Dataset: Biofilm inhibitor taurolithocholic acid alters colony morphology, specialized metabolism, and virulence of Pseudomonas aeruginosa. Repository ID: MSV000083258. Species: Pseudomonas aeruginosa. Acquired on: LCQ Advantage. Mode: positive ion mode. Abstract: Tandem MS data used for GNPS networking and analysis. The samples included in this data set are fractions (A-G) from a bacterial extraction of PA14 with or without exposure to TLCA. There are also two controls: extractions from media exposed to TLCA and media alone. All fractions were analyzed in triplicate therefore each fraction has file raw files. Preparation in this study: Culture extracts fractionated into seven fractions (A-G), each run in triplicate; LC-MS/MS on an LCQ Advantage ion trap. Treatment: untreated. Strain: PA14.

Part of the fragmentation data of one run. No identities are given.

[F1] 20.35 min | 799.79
(539.13, 0.423)
(604.48, 1.000)
(668.85, 0.287)
(691.92, 0.640)
(716.29, 0.651)
(735.96, 0.826)
(760.71, 0.464)
(762.56, 0.350)
(774.86, 0.346)
(783.73, 0.557)

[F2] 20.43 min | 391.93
(112.57, 0.041)
(148.86, 0.964)
(162.95, 0.024)
(165.96, 0.021)
(166.65, 0.423)
(180.68, 0.038)
(260.27, 0.503)
(277.78, 0.056)
(278.63, 1.000)
(279.59, 0.028)

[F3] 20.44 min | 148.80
(80.85, 0.024)
(84.53, 0.014)
(106.71, 0.013)
(115.64, 0.039)
(116.50, 1.000)
(129.72, 0.020)
(130.88, 0.095)
(134.45, 0.187)
(148.82, 0.248)

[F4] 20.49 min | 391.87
(112.54, 0.053)
(148.82, 0.866)
(149.65, 0.019)
(162.82, 0.016)
(166.64, 0.420)
(180.69, 0.036)
(259.41, 0.058)
(260.36, 0.365)
(278.57, 1.000)
(279.67, 0.016)

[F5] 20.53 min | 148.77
(42.56, 0.012)
(72.66, 0.021)
(84.76, 0.044)
(114.81, 0.018)
(116.51, 1.000)
(120.46, 0.023)
(129.68, 0.051)
(130.71, 0.038)
(134.40, 0.250)
(148.60, 0.385)

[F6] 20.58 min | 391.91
(112.59, 0.061)
(148.87, 0.933)
(149.92, 0.030)
(162.83, 0.028)
(166.62, 0.469)
(180.56, 0.036)
(258.71, 0.027)
(260.29, 0.527)
(278.65, 1.000)
(279.64, 0.042)

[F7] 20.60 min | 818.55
(371.42, 0.684)
(468.12, 0.500)
(629.83, 0.533)
(734.34, 0.671)
(738.01, 0.530)
(755.42, 0.673)
(767.85, 0.717)
(792.44, 1.000)
(799.51, 0.581)
(809.59, 0.570)

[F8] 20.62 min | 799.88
(330.74, 0.737)
(478.70, 0.574)
(545.76, 1.000)
(637.24, 0.796)
(669.95, 0.181)
(715.10, 0.479)
(735.85, 0.794)
(756.31, 0.358)
(757.03, 0.511)
(799.93, 0.244)

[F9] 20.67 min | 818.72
(300.62, 0.859)
(552.94, 0.460)
(623.53, 0.439)
(751.78, 0.662)
(755.90, 0.580)
(781.13, 1.000)
(787.89, 0.571)
(789.66, 0.540)
(800.09, 0.685)
(815.56, 0.606)

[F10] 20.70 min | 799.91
(426.52, 0.284)
(601.99, 0.228)
(649.76, 0.252)
(682.99, 0.588)
(719.71, 1.000)
(737.40, 0.388)
(740.81, 0.868)
(764.02, 0.356)
(772.35, 0.770)
(781.90, 0.319)

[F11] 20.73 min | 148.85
(72.79, 0.059)
(102.57, 0.019)
(111.71, 0.021)
(115.86, 0.145)
(116.54, 1.000)
(129.77, 0.145)
(133.27, 0.053)
(134.42, 0.347)
(146.64, 0.023)
(148.73, 0.543)

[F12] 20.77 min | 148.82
(115.04, 0.039)
(116.53, 1.000)
(129.78, 0.016)
(130.57, 0.027)
(133.08, 0.012)
(134.44, 0.281)
(148.71, 0.501)

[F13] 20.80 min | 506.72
(326.81, 0.581)
(339.39, 0.497)
(349.22, 0.582)
(361.55, 0.485)
(362.82, 0.762)
(368.71, 0.621)
(394.02, 0.452)
(426.93, 1.000)
(444.38, 0.690)
(474.12, 0.709)

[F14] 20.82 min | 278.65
(148.40, 0.341)
(149.07, 0.779)
(166.60, 1.000)
(188.76, 0.195)
(204.64, 0.158)
(250.76, 0.162)
(261.86, 0.048)
(263.32, 0.082)
(264.42, 0.086)
(278.86, 0.098)

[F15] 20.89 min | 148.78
(84.63, 0.014)
(102.68, 0.036)
(115.73, 0.144)
(116.53, 1.000)
(129.73, 0.014)
(130.84, 0.027)
(132.62, 0.019)
(134.24, 0.498)
(148.73, 0.699)

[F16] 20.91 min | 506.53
(288.33, 0.258)
(307.51, 0.244)
(337.72, 0.653)
(368.34, 1.000)
(379.34, 0.834)
(390.79, 0.319)
(448.32, 0.312)
(472.55, 0.317)
(492.09, 0.828)
(506.53, 0.496)

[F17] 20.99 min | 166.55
(119.04, 0.197)
(119.85, 0.571)
(133.76, 0.082)
(134.50, 0.399)
(147.42, 0.075)
(148.65, 1.000)
(151.67, 0.262)
(152.69, 0.162)
(162.62, 0.066)
(166.58, 0.605)

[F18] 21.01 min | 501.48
(276.60, 0.649)
(313.36, 0.469)
(369.81, 0.254)
(385.29, 0.230)
(388.32, 1.000)
(391.45, 0.434)
(425.45, 0.760)
(440.84, 0.673)
(473.73, 0.358)
(495.37, 0.480)

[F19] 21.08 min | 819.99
(428.82, 0.495)
(564.19, 0.178)
(651.02, 0.409)
(716.75, 0.218)
(754.45, 0.211)
(757.50, 0.322)
(772.47, 0.473)
(791.03, 0.159)
(794.10, 0.163)
(820.32, 1.000)

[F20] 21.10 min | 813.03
(512.00, 0.468)
(629.47, 0.225)
(630.85, 0.363)
(696.39, 0.416)
(707.92, 0.277)
(762.70, 0.343)
(766.80, 0.335)
(777.15, 0.261)
(790.66, 0.653)
(813.18, 1.000)

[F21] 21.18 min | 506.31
(298.18, 0.648)
(311.90, 0.398)
(376.63, 0.396)
(379.66, 0.400)
(426.23, 0.368)
(478.33, 1.000)
(488.10, 0.383)
(499.97, 0.541)
(501.65, 0.691)
(506.35, 0.585)

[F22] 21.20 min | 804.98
(412.99, 0.975)
(414.02, 1.000)
(490.49, 0.035)
(492.74, 0.025)
(737.37, 0.019)
(758.43, 0.041)
(776.34, 0.018)
(786.16, 0.021)
(803.40, 0.047)
(805.26, 0.045)

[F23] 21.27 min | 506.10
(325.69, 0.550)
(399.07, 0.533)
(401.26, 0.677)
(410.21, 0.496)
(427.18, 0.576)
(436.31, 0.579)
(474.85, 1.000)
(497.42, 0.591)
(498.58, 0.678)
(505.78, 0.540)

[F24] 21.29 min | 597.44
(304.93, 0.093)
(305.92, 0.108)
(354.23, 0.278)
(361.09, 0.153)
(361.80, 0.183)
(409.62, 0.103)
(417.44, 0.300)
(466.74, 0.166)
(484.96, 0.282)
(541.19, 1.000)

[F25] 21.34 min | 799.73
(476.09, 0.128)
(603.90, 0.333)
(633.71, 1.000)
(662.14, 0.554)
(665.94, 0.302)
(686.42, 0.151)
(726.05, 0.296)
(741.44, 0.303)
(766.89, 0.588)
(770.76, 0.137)

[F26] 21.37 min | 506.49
(287.58, 0.245)
(350.92, 0.534)
(368.35, 0.265)
(376.46, 0.284)
(391.05, 0.481)
(393.65, 0.257)
(470.97, 0.364)
(482.40, 0.406)
(490.70, 0.293)
(506.25, 1.000)

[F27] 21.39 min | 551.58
(276.19, 0.514)
(284.74, 0.638)
(311.98, 0.700)
(312.80, 0.629)
(326.71, 0.900)
(330.33, 0.542)
(477.94, 1.000)
(505.26, 0.928)
(506.91, 0.553)
(535.07, 0.562)

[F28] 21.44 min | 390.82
(112.64, 0.047)
(148.87, 1.000)
(162.96, 0.053)
(166.64, 0.518)
(180.57, 0.040)
(259.49, 0.041)
(260.47, 0.135)
(276.58, 0.012)
(278.60, 0.673)

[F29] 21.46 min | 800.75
(406.58, 0.397)
(492.12, 0.462)
(551.38, 0.400)
(558.79, 0.279)
(585.95, 0.653)
(670.81, 0.741)
(690.04, 0.752)
(764.15, 1.000)
(769.73, 0.725)
(771.56, 0.377)

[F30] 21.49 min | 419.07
(265.39, 0.305)
(305.75, 1.000)
(323.24, 0.421)
(358.90, 0.349)
(361.99, 0.266)
(371.00, 0.396)
(377.07, 0.511)
(403.70, 0.294)
(409.39, 0.319)
(419.09, 0.422)
